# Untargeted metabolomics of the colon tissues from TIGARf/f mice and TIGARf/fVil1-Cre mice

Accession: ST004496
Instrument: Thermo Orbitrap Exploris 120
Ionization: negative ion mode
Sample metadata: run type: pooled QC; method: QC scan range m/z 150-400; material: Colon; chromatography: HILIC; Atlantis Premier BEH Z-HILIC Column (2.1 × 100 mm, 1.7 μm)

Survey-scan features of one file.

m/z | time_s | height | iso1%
261.8877 | 345 | 1.0e4 | -
154.9283 | 345 | 1.0e4 | -
278.9319 | 345 | 7.8e3 | -
336.8773 | 345 | 6.5e3 | -
268.9420 | 345 | 5.6e3 | -
302.9682 | 345 | 5.4e3 | -
256.8956 | 345 | 4.1e3 | -
203.0562 | 345 | 3.4e3 | -
210.0489 | 345 | 3.4e3 | -
163.0613 | 345 | 3.1e3 | -
343.8892 | 346 | 6.8e3 | -
226.8303 | 346 | 3.6e3 | -
389.9165 | 346 | 3.4e3 | -
176.0577 | 346 | 3.3e3 | -
191.1078 | 347 | 3.4e3 | -
380.9760 | 347 | 3.8e3 | -
177.8952 | 347 | 3.4e3 | -
314.0135 | 348 | 2.9e4 | -
163.9366 | 348 | 2.6e4 | -
338.9694 | 348 | 2.5e4 | -
227.9404 | 348 | 2.4e4 | -
210.0286 | 348 | 2.1e4 | -
329.9879 | 348 | 1.9e4 | -
311.9512 | 348 | 1.4e4 | -
250.0212 | 348 | 1.3e4 | -
192.0180 | 348 | 1.2e4 | -
296.0026 | 348 | 1.2e4 | -
354.0055 | 348 | 1.1e4 | -
316.9884 | 348 | 1.1e4 | -
293.9738 | 348 | 9.8e3 | -
393.9537 | 348 | 9.3e3 | -
189.9887 | 348 | 9.0e3 | -
396.0166 | 348 | 8.9e3 | -
214.0002 | 348 | 7.9e3 | -
270.8888 | 348 | 5.9e3 | -
273.8830 | 349 | 1.9e4 | -
168.9819 | 349 | 1.7e4 | -
274.8799 | 349 | 9.6e3 | -
341.0248 | 349 | 7.8e3 | -
177.0407 | 349 | 4.3e3 | -
180.9236 | 349 | 3.2e3 | -
241.9601 | 349 | 1.4e4 | -
322.0447 | 349 | 1.2e4 | -
343.9995 | 349 | 7.4e3 | -
190.9726 | 349 | 5.1e3 | -
361.9181 | 349 | 5.0e3 | -
229.0644 | 349 | 3.4e3 | -
385.9378 | 350 | 2.8e4 | -
301.9554 | 350 | 2.8e4 | -
341.9732 | 350 | 2.4e4 | -
259.9706 | 350 | 1.6e4 | -
281.9525 | 350 | 1.5e4 | -
303.0129 | 350 | 1.3e4 | -
197.9704 | 350 | 1.3e4 | -
388.9121 | 350 | 1.3e4 | -
344.9472 | 350 | 1.2e4 | -
304.9296 | 350 | 9.1e3 | -
303.9518 | 350 | 8.8e3 | -
217.9888 | 350 | 8.1e3 | -
346.9757 | 350 | 7.9e3 | -
263.9423 | 350 | 7.8e3 | -
219.9522 | 350 | 5.6e3 | -
319.9084 | 350 | 5.5e3 | -
348.9189 | 350 | 4.5e3 | -
386.0067 | 350 | 3.9e3 | -
383.9579 | 350 | 1.3e4 | -
319.9829 | 350 | 1.0e4 | -
331.9485 | 350 | 8.1e3 | -
304.0179 | 350 | 7.5e3 | -
246.9714 | 350 | 7.1e3 | -
184.9596 | 350 | 5.7e3 | -
295.9529 | 350 | 5.3e3 | -
386.9315 | 350 | 5.1e3 | -
199.9676 | 350 | 4.6e3 | -
385.0134 | 350 | 4.2e3 | -
194.9153 | 350 | 4.0e3 | -
377.9555 | 350 | 4.0e3 | -
346.0549 | 350 | 3.7e3 | -
249.9969 | 351 | 4.6e3 | -
209.9329 | 351 | 3.2e3 | -
261.0378 | 353 | 6.4e3 | -
289.0492 | 353 | 3.9e3 | -
281.9816 | 353 | 3.2e3 | -
242.9654 | 354 | 7.0e3 | -
324.9682 | 354 | 4.8e3 | -
199.0013 | 354 | 4.1e3 | -
217.0167 | 354 | 3.5e3 | -
250.9317 | 354 | 3.5e3 | -
220.9833 | 354 | 4.7e3 | -
286.0026 | 354 | 3.2e3 | -
364.9774 | 355 | 5.6e3 | -
169.0017 | 355 | 4.2e3 | -
162.0422 | 356 | 3.9e3 | -
362.0502 | 356 | 1.4e4 | -
288.9792 | 356 | 1.2e4 | -
216.0819 | 356 | 1.1e4 | -
174.9825 | 356 | 9.4e3 | -
319.0436 | 356 | 6.1e3 | -
158.0346 | 356 | 5.8e3 | -
163.0372 | 356 | 5.0e3 | -
155.0237 | 356 | 3.7e3 | -
384.0320 | 356 | 3.3e3 | -
173.0091 | 357 | 7.8e3 | -
188.9855 | 357 | 4.5e3 | -
224.9793 | 357 | 4.1e3 | -
157.0117 | 357 | 3.8e3 | -
239.0149 | 357 | 5.0e3 | -
264.0159 | 357 | 3.5e3 | -
309.0010 | 357 | 3.1e3 | -
156.0190 | 357 | 5.5e3 | -
158.0470 | 357 | 4.0e3 | -
389.0302 | 357 | 3.8e3 | -
173.0346 | 357 | 3.6e3 | -
174.0297 | 357 | 3.5e3 | -
256.1554 | 357 | 3.4e3 | -
172.0979 | 357 | 3.2e3 | -
302.9392 | 358 | 3.9e3 | -
305.8911 | 358 | 3.8e3 | -
286.9738 | 358 | 3.4e3 | -
387.1169 | 358 | 8.1e3 | -
156.9908 | 358 | 3.3e3 | -
336.9099 | 359 | 3.3e3 | -
164.0351 | 360 | 4.2e3 | -
220.9361 | 361 | 3.6e3 | -
159.0149 | 361 | 3.6e3 | -
209.0964 | 361 | 3.4e3 | -
354.0306 | 362 | 1.1e4 | -
286.9915 | 362 | 6.5e3 | -
207.9628 | 362 | 6.3e3 | -
357.9818 | 362 | 3.7e3 | -
242.0798 | 362 | 2.7e4 | -
217.0660 | 362 | 9.9e3 | -
229.0645 | 362 | 4.5e3 | -
210.0489 | 362 | 4.3e3 | -
230.0848 | 362 | 3.5e3 | -
169.0265 | 362 | 3.2e3 | -
172.0503 | 363 | 5.0e3 | -
368.9944 | 363 | 3.2e3 | -
232.9655 | 364 | 3.8e3 | -
360.9701 | 364 | 1.1e4 | -
160.9621 | 365 | 1.2e4 | -
242.9652 | 365 | 7.9e3 | -
281.0046 | 365 | 6.1e3 | -
203.9289 | 365 | 4.3e3 | -
163.0613 | 365 | 3.4e3 | -
343.9994 | 365 | 1.1e4 | -
199.0014 | 365 | 9.0e3 | -
220.9835 | 365 | 8.5e3 | -
324.9679 | 365 | 7.0e3 | -
203.1036 | 365 | 6.3e3 | -
225.0858 | 366 | 4.4e3 | -
291.0635 | 366 | 3.6e3 | -
238.9008 | 366 | 1.1e4 | -
194.9278 | 366 | 8.3e3 | -
358.9333 | 366 | 8.1e3 | -
289.1154 | 366 | 7.2e3 | -
384.0104 | 366 | 4.7e3 | -
155.0714 | 366 | 3.5e3 | -
288.8973 | 367 | 2.9e4 | -
298.9221 | 367 | 2.8e4 | -
181.9376 | 367 | 2.7e4 | -
345.8497 | 367 | 2.7e4 | -
276.9315 | 367 | 2.2e4 | -
240.9376 | 367 | 2.1e4 | -
276.8474 | 367 | 1.8e4 | -
380.8210 | 367 | 1.8e4 | -
256.9610 | 367 | 1.7e4 | -
358.8382 | 367 | 1.6e4 | -
202.9409 | 367 | 1.4e4 | -
252.9013 | 367 | 1.3e4 | -
216.9191 | 367 | 1.3e4 | -
301.8966 | 367 | 1.3e4 | -
358.8514 | 367 | 1.1e4 | -
340.9057 | 367 | 1.1e4 | -
380.9235 | 367 | 9.9e3 | -
158.9346 | 367 | 9.5e3 | -
178.8977 | 367 | 9.1e3 | -
318.8319 | 367 | 8.8e3 | -
323.8688 | 367 | 8.5e3 | -
370.8991 | 367 | 8.5e3 | -
202.9495 | 367 | 7.2e3 | -
243.9120 | 367 | 6.8e3 | -
361.8236 | 367 | 6.3e3 | -
383.8989 | 367 | 5.9e3 | -
336.8708 | 367 | 5.6e3 | -
263.8751 | 367 | 5.2e3 | -
337.8789 | 367 | 4.8e3 | -
194.8940 | 367 | 4.6e3 | -
198.1580 | 367 | 4.3e3 | -
268.9326 | 367 | 4.2e3 | -
334.9379 | 367 | 3.6e3 | -
279.9059 | 367 | 3.1e3 | -
176.9006 | 368 | 2.2e4 | -
168.9818 | 368 | 1.7e4 | -
231.1350 | 368 | 1.3e4 | -
322.9407 | 368 | 1.1e4 | -
336.8983 | 368 | 8.3e3 | -
334.9041 | 368 | 8.2e3 | -
253.1174 | 368 | 8.0e3 | -
300.9681 | 368 | 4.8e3 | -
